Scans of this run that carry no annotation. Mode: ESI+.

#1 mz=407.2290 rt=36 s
407.233	100
213.124	78
126.059	25
116.074	24
310.180	21
337.208	21
195.110	19
359.257	13
373.142	11
214.109	10
364.803	9
248.039	9
305.717	8
328.079	8
366.075	8
158.016	8
187.157	8
150.051	8

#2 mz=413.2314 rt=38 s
314.172	100
197.129	66
217.125	24
169.127	20
300.154	18
369.139	17
217.097	16
140.015	14
394.268	14
292.009	14
366.986	13
250.097	13
124.062	12
232.043	12
366.136	12
276.053	12
184.150	11
170.064	11

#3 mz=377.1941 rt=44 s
377.192	100
216.123	78
341.169	64
234.137	41
198.112	32
342.174	30
293.156	26
242.103	19
359.174	19
217.123	16
359.148	14
188.089	13
215.138	13
176.982	12
84.042	12
223.140	11
98.056	11
207.017	11

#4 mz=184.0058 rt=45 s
184.005	100
159.969	32
126.090	22
130.040	21
113.961	14
141.962	14
95.083	11
116.966	10
138.961	10
130.093	8
84.962	8
131.977	8
97.991	7
165.996	7
114.965	7
160.979	7
126.966	7
177.979	7

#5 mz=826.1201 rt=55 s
622.031	100
188.070	31
205.096	21
623.025	17
234.914	10
267.946	10
353.959	9
419.928	9
146.066	9
477.982	8
584.836	8
558.042	7
732.958	7
126.059	7
612.302	7
221.060	7
351.975	7
726.030	7

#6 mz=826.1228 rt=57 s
622.029	100
205.099	30
188.072	27
623.036	25
644.008	9
462.299	6
558.015	6
540.006	6
203.045	6
329.957	5
373.061	5
415.090	5
722.404	5
475.999	4
621.943	4
638.781	4
737.990	4
170.058	4

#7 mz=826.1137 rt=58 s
622.028	100
205.098	27
188.074	19
623.038	9
393.969	7
540.015	6
624.035	5
289.953	5
720.851	5
737.383	4
558.017	4
410.951	4
622.111	4
457.995	3
146.061	3
437.074	3
118.060	3
201.038	3

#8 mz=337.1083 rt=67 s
337.103	100
130.065	10
143.009	8
285.342	7
297.014	6
145.057	6
81.031	5
180.066	5
294.048	5
331.158	5
230.097	5
201.007	4
180.882	4
334.316	4
159.093	4
235.117	4
319.130	4
261.066	3

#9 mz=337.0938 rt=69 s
130.066	100
259.090	49
212.126	47
126.055	46
228.965	46
274.120	46
288.315	46
310.900	46
334.876	44
204.922	40
258.062	40
281.939	40
251.904	37
179.057	33
169.028	32
308.897	32
256.009	29
250.148	26

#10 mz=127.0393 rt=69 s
127.038	100
84.959	73
102.969	11
86.954	7
85.961	4

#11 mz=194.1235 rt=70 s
135.046	100
116.964	31
171.034	31
116.005	29
169.131	28
170.957	28
170.927	26
165.032	24
109.955	23
132.926	23
169.004	21

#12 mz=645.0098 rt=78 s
645.006	100
498.562	61
478.931	49
471.864	43
491.897	43
602.009	43
561.457	41
211.891	40
532.222	40
401.706	39
486.693	37
553.214	37
458.473	36
205.091	31
507.997	31
593.513	31
349.138	30
551.289	30

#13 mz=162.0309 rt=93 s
148.039	100
137.035	74
116.985	70
119.051	70
151.028	60
126.964	57
144.042	57
134.059	49
137.979	49
116.050	43

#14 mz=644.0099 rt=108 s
644.010	100
290.964	12
614.321	11
505.601	10
598.228	9
552.044	9
621.091	8
641.048	8
327.001	8
126.053	7
424.067	7
470.327	7
559.036	7
169.094	7
298.887	7
439.678	7
228.085	6
296.180	6

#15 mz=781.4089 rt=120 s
781.411	100
187.107	43
355.200	24
199.109	20
367.196	17
553.297	14
188.114	10
181.097	9
258.143	9
296.159	8
577.303	8
356.198	8
270.143	7
595.297	7
229.121	6
535.275	6
645.058	6
171.113	5

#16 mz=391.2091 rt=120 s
187.108	100
367.199	38
229.116	22
188.110	15
201.124	14
102.054	11
181.097	10
339.742	10
199.109	10
99.044	9
182.109	9
280.066	8
372.390	8
189.109	8
270.141	8
183.919	8
151.069	7
263.248	7

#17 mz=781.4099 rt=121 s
781.412	100
187.108	38
355.196	26
367.197	11
595.299	11
553.295	11
169.094	8
229.115	6
368.205	6
188.113	6
199.111	5
535.277	5
187.077	5
200.110	5
489.403	5
278.142	4
461.307	4
359.139	4

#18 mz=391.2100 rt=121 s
187.108	100
367.198	29
181.097	23
229.121	20
201.125	19
188.107	17
169.099	13
171.107	12
199.104	11
340.720	10
368.215	10
130.058	10
191.021	10
227.104	8
310.139	8
328.105	8
284.101	7
380.691	7

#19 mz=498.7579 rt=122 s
419.726	100
420.226	33
131.079	17
201.118	15
408.497	14
326.199	13
420.176	13
171.111	11
398.104	11
176.116	11
250.089	11
288.170	11
383.003	11
356.150	10
411.890	10
419.316	10
439.124	10
232.933	10

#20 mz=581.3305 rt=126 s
581.329	100
466.269	20
213.120	17
413.237	14
510.226	11
447.213	10
501.996	10
169.135	10
395.237	10
337.223	9
135.064	9
144.085	9
297.849	9
365.219	9
399.146	9
338.218	9
412.716	9
503.615	9

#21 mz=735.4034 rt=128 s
735.401	100
371.190	48
266.148	19
169.098	18
372.194	14
365.215	7
126.054	6
171.111	6
664.354	6
296.161	5
274.140	5
186.076	4
662.555	4
294.181	4
337.228	3
429.661	3
665.374	3
195.110	3

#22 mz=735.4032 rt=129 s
735.402	100
371.193	50
372.194	16
274.139	14
266.147	11
365.217	10
169.097	7
195.112	6
141.103	4
337.217	4
567.313	4
204.083	3
169.076	3
267.157	3
665.366	3
664.378	3
167.116	3
366.222	3

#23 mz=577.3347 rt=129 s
213.125	100
577.328	68
365.221	40
169.095	25
141.103	23
266.152	20
294.181	16
126.058	14
170.107	12
514.665	11
187.091	10
366.223	10
506.198	10
138.054	9
169.134	9
116.071	9
337.227	9
560.208	8

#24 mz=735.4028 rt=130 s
735.406	100
371.191	46
372.196	15
266.148	9
169.097	9
274.138	7
664.383	6
365.221	5
337.240	4
195.118	4
170.106	3
373.196	3
462.275	3
294.183	3
371.084	2
177.085	2
199.107	2
169.060	2

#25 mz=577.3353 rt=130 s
577.329	100
169.097	87
213.121	61
365.220	51
141.103	39
337.226	38
195.114	20
366.220	19
197.135	18
266.150	18
294.183	17
214.125	16
182.190	15
169.136	14
156.041	12
267.157	12
319.868	11
146.037	11

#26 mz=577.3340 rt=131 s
365.219	100
577.328	99
213.122	72
169.097	48
266.149	36
214.128	33
141.100	25
506.290	20
267.157	17
575.286	16
507.288	15
489.069	14
337.222	13
271.003	12
271.037	12
439.707	12
501.409	12
116.075	12

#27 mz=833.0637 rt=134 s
293.013	100
563.039	16
294.016	15
295.011	8
311.022	6
564.037	3

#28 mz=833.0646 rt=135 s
293.013	100
144.063	24
563.032	19
204.086	17
271.032	16
294.180	14
311.024	13
506.305	11
622.985	9
747.998	9
326.084	9
535.207	9
498.107	9
682.857	9
758.607	9
783.390	9
621.001	9
657.054	9

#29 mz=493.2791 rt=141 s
493.280	100
265.089	17
251.070	14
155.116	9
193.004	9
214.191	9
242.079	9
161.022	8
93.112	8
422.223	8
296.715	8
292.072	7
391.064	7
270.088	7
305.906	7
318.081	7
327.671	7
388.105	7

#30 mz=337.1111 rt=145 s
337.106	100
331.220	13
189.130	7
331.114	7
110.978	7
235.119	7
244.078	6
140.053	6
194.102	6
292.934	6
224.096	5
233.041	5
314.980	5
253.044	5
89.057	5
223.082	5
231.087	5
153.032	5

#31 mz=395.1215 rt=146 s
395.119	100
229.094	13
249.024	10
293.152	9
251.050	9
327.053	9
310.141	8
357.341	8
329.991	8
145.052	8
179.020	8
190.021	7
337.107	7
107.045	7
108.054	7
215.143	7
257.198	7
294.046	7

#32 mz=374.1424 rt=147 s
121.029	100
267.098	54
253.120	46
129.066	30
107.049	25
207.117	21
130.052	12
122.030	11
147.078	10
235.110	10
268.104	10
190.085	9
271.998	5
253.086	5
83.060	5
328.012	5
327.655	4
363.853	4

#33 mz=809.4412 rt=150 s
809.440	100
215.137	74
581.337	31
383.227	23
595.314	17
171.109	17
600.329	14
201.124	14
501.207	13
511.364	13
590.032	13
216.137	12
465.303	12
807.403	12
199.107	11
367.200	11
200.105	11
224.039	11

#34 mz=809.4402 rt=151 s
809.438	100
215.137	69
171.112	34
383.232	32
199.109	31
367.198	31
339.206	18
229.116	16
213.123	15
204.089	12
129.102	12
172.107	10
366.145	9
436.428	9
614.456	9
435.100	9
660.218	8
230.998	8

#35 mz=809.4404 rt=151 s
809.442	100
215.141	73
383.236	25
581.330	21
367.195	20
199.104	16
296.166	15
213.120	15
278.150	13
216.144	13
169.098	12
567.313	12
493.271	11
503.901	11
286.167	10
323.171	10
368.194	10
650.891	10

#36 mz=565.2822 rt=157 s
565.282	100
508.574	8
169.106	5
441.259	4
467.919	4
133.053	4
460.259	4
115.043	4
374.074	4
418.081	4
468.388	4
400.100	3
162.051	3
235.100	3
271.097	3
332.995	3
446.207	3
563.271	3

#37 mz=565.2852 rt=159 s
565.284	100
126.061	9
337.107	9
497.298	8
535.403	8
537.725	8
320.144	7
335.199	7
446.987	7
471.187	7
543.212	7
469.101	7
517.591	7
489.233	7
517.183	7
170.139	6
290.118	6
378.265	6

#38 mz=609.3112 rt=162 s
609.310	100
510.580	5
357.673	5
280.228	4
552.737	4
211.141	4
318.063	4
419.660	4
498.092	3
582.218	3
259.112	3
469.504	3
535.030	3
426.813	3
493.285	3
357.377	3
426.081	3
534.560	3

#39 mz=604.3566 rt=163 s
587.319	100
411.169	43
433.947	38
286.809	36
377.378	35
394.826	35
522.910	35
319.165	34
413.943	34
111.033	33
202.027	31
292.173	31
488.944	31
554.779	31
264.961	30
487.547	30
337.030	29
360.379	29

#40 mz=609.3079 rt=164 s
609.308	100
213.130	6
303.053	6
563.934	5
155.079	4
401.206	4
592.461	4
279.980	4
423.249	4
600.090	3
605.263	3
300.030	3
426.216	3
208.061	3
284.079	3
402.187	3
518.220	3
169.096	3

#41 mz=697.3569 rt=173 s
697.365	100
564.946	2
162.055	2
693.811	2
133.063	2
120.089	2
466.505	2
628.387	2
204.104	2
626.649	2
380.908	2
229.050	1
470.055	1
678.601	1
693.407	1
314.167	1
341.045	1
561.017	1

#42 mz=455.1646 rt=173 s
332.097	100
333.105	25
136.074	17
314.087	10
140.068	10
221.138	9
324.109	9
334.115	9
383.783	9
228.080	8
338.706	8
324.164	8
383.158	8
232.971	7
437.907	7
453.145	7
271.092	7
172.051	7

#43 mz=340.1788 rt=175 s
340.182	100
165.075	12
183.089	10
335.003	9
338.110	9
316.012	8
310.045	8
121.104	8
201.985	8
212.045	8
331.232	8
241.095	8
285.102	8
216.111	7
148.021	7
206.063	7
238.731	7
89.058	6

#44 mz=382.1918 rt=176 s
382.190	100
159.120	7
363.147	6
208.101	6
182.035	6
89.062	4
329.209	4
136.079	4
145.097	4
235.094	4
264.123	4
347.748	4
302.045	4
357.259	4
129.055	4
131.049	4
177.110	4
223.020	4

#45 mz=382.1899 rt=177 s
382.189	100
159.118	9
379.677	7
363.147	7
269.089	5
283.095	5
191.110	4
133.090	4
119.084	4
362.075	4
209.106	3
281.029	3
90.069	3
208.056	3
149.057	3
86.096	3
287.100	3
360.259	2

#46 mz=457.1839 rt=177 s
332.100	100
333.104	25
164.072	24
314.087	18
172.094	7
200.083	7
228.080	7
315.095	7
366.209	5
271.084	4
323.089	4
408.691	4
202.070	4
386.227	4
408.160	4
278.132	4
420.188	4
273.072	4

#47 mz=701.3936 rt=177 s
701.395	100
644.003	4
699.371	3
698.358	3
698.458	3
380.937	3
521.011	3
413.028	2
89.059	2
571.088	2
228.092	2
520.159	2
85.021	2
497.325	2
289.104	2
589.631	2
442.247	2
556.840	2

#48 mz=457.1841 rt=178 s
332.098	100
333.105	27
164.076	12
437.227	9
347.044	7
172.086	7
455.144	7
228.078	7
406.202	7
334.112	6
180.180	6
415.128	5
143.033	5
401.983	5
180.991	5
167.117	5
136.082	5
160.070	5

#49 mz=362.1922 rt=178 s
362.194	100
360.188	6
159.117	6
260.065	5
360.668	5
324.876	5
137.130	5
157.131	4
249.038	4
281.956	4
221.018	4
297.867	4
335.220	4
84.963	4
152.059	4
238.108	4
85.029	4
117.073	4

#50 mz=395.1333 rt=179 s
191.108	100
271.123	16
395.137	13
145.101	10
313.100	6
219.102	6
370.176	6
252.127	6
192.114	6
254.104	6
133.091	5
173.099	5
197.129	5
213.969	5
262.058	5
303.149	5
362.185	5
179.097	5

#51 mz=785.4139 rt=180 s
785.414	100
431.216	3
783.458	3
782.473	3
781.451	2
701.299	2
711.096	2
344.106	2
420.064	2
529.357	2
610.204	2
195.962	2
552.483	2
621.630	2
632.802	2
474.950	2
680.358	2
720.039	2

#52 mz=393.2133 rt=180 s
191.106	100
271.121	36
145.099	16
230.113	12
117.070	12
173.098	11
196.103	10
192.110	10
315.123	8
252.123	7
186.088	7
257.081	6
315.300	6
339.008	6
141.023	6
166.078	6
391.201	6
212.138	5

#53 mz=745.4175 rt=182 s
745.420	100
531.552	3
417.125	3
742.389	3
417.166	3
576.983	3
474.009	3
580.323	3
332.016	3
389.684	2
504.270	2
571.540	2
414.121	2
506.963	2
555.026	2
638.864	2
342.200	2
523.419	2

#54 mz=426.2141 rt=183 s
426.216	100
180.102	21
303.171	15
423.706	10
89.063	4
124.078	4
304.177	3
240.175	3
216.141	3
271.200	3
299.114	2
212.066	2
250.101	2
181.105	2
317.034	2
322.816	2
299.788	2
415.734	2

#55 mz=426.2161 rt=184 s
426.216	100
180.103	39
303.171	29
423.708	10
181.106	9
325.161	4
124.076	4
424.209	4
236.085	4
304.173	4
296.154	3
299.108	3
177.108	3
319.167	3
218.973	3
343.103	3
188.105	3
281.040	3

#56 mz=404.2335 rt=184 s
89.059	100
133.083	75
166.085	43
177.110	39
232.135	39
188.105	33
261.145	32
176.030	28
122.069	27
334.909	27
305.051	25
401.694	25
327.204	24
197.088	24
299.174	23
268.047	22
305.160	22
251.025	21

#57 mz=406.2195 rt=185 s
406.218	100
404.207	14
89.058	14
403.708	13
133.088	7
166.087	5
111.049	5
395.225	4
175.097	3
403.204	3
177.117	3
189.065	3
385.703	3
188.087	3
132.080	2
339.223	2
367.893	2
144.079	2

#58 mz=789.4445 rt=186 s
789.445	100
785.492	11
345.106	8
175.038	7
701.011	6
442.478	6
603.656	6
688.085	6
704.144	6
196.060	5
101.072	5
364.950	5
493.442	5
555.261	5
786.412	5
152.970	5
178.067	5
302.143	5

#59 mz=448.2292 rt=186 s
448.228	100
445.724	8
437.235	8
89.058	6
445.226	6
133.085	3
177.114	3
295.210	3
433.156	2
446.231	2
438.243	2
393.091	2
157.101	2
375.219	2
446.312	2
365.254	2
314.221	2
419.700	2

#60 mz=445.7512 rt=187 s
133.084	100
437.245	87
89.060	84
207.049	70
437.740	53
111.043	48
145.101	41
376.075	39
438.241	39
405.196	38
407.919	33
430.404	33
423.704	32
216.083	30
370.195	30
290.128	29
264.061	28
170.043	28

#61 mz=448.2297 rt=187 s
448.229	100
187.110	10
252.123	8
445.216	7
437.234	6
385.049	6
361.111	5
244.146	5
189.144	5
308.108	4
287.062	4
325.149	4
380.900	4
121.067	4
436.005	4
123.045	4
188.109	4
321.121	4

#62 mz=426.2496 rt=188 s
180.103	100
303.170	66
89.060	36
133.085	33
181.103	27
210.113	23
166.090	20
124.075	18
175.097	15
188.098	15
174.087	13
186.118	13
417.235	13
417.753	12
245.112	12
309.879	11
254.134	11
367.018	10

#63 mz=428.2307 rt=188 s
428.231	100
426.214	15
425.723	14
144.081	9
426.718	6
425.224	6
393.178	5
133.083	5
352.297	5
425.170	4
275.091	4
331.232	4
393.849	4
165.054	4
240.119	4
303.174	4
194.084	4
237.079	4

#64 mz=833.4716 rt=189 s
833.481	100
830.437	11
416.144	7
172.032	7
273.020	7
582.522	7
537.562	7
829.448	7
429.956	6
627.188	6
497.502	6
542.051	6
560.920	6
523.219	6
749.722	6
162.056	6
209.118	6
250.910	5

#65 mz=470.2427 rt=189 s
470.243	100
467.234	14
89.058	8
467.742	7
468.241	6
459.240	5
449.109	4
252.134	4
349.190	4
348.165	3
251.166	3
346.109	3
140.070	3
269.761	3
305.154	3
331.091	3
407.159	3
412.113	3

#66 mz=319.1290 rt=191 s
302.100	100
319.126	70
256.097	67
284.096	53
188.070	43
228.103	21
274.110	19
303.162	18
214.089	17
285.090	16
303.108	15
215.087	13
256.049	13
299.148	11
200.945	10
162.055	10
199.124	10
166.051	9

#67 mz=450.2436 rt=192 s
450.246	100
447.738	15
89.060	15
447.230	9
448.239	6
80.052	5
299.166	5
168.038	5
140.068	5
297.217	5
320.070	5
147.071	4
152.053	4
317.052	4
373.202	4
439.268	4
212.951	4
269.059	4

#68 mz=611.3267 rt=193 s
611.327	100
608.319	43
609.316	12
608.815	10
89.059	10
600.329	7
466.196	7
332.126	7
133.087	6
206.029	5
609.396	5
376.034	5
516.372	5
344.182	5
417.113	5
372.088	5
585.169	4
186.983	4

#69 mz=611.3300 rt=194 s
611.330	100
608.323	41
344.170	16
609.315	16
608.824	15
600.326	12
305.158	12
343.166	11
287.150	10
518.627	8
601.330	8
331.219	8
608.278	8
345.187	8
349.174	8
505.535	8
573.039	8
514.325	7

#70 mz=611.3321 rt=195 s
611.325	100
608.820	43
608.317	39
133.085	23
89.062	21
316.182	14
195.125	13
239.150	13
375.196	13
344.162	12
546.896	11
609.297	11
470.274	10
408.100	10
442.804	9
592.705	9
600.331	9
600.836	9

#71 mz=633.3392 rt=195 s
633.336	100
630.331	34
631.326	17
630.835	16
622.344	16
631.829	9
622.845	7
133.087	7
481.262	7
617.257	6
627.562	4
89.061	4
346.029	4
391.860	4
266.000	4
286.092	4
513.003	4
624.875	4

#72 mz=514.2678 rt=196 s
514.271	100
511.762	9
503.287	8
512.269	7
89.056	6
99.989	5
331.045	4
317.028	4
373.065	4
233.074	4
331.962	4
100.044	3
255.147	3
384.068	3
461.438	3
494.260	3
420.379	3
490.755	3

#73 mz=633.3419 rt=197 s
633.339	100
630.334	24
133.084	12
623.360	11
630.835	10
631.326	8
600.339	6
349.204	6
415.214	5
427.512	5
622.841	5
233.069	5
437.247	5
631.195	5
156.076	4
372.186	4
326.975	4
334.079	4

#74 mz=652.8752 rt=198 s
89.060	100
644.355	96
133.089	94
650.136	65
331.183	64
644.870	64
644.837	60
431.935	54
601.227	54
393.225	53
80.053	50
337.102	47
311.251	44
394.209	44
130.136	42
265.132	42
556.391	42
641.862	42

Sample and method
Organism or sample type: Homo sapiens
Mass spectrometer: impact
Preparation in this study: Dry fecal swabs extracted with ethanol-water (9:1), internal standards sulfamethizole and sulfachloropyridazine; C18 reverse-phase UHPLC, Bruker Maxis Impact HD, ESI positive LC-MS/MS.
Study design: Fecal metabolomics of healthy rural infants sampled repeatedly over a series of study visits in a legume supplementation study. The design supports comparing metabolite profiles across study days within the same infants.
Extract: ethanol-water (9:1)
Time: day 12
Material: feces
Clinical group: healthy
Method: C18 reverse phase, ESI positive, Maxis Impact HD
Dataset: Malawi Legume Study
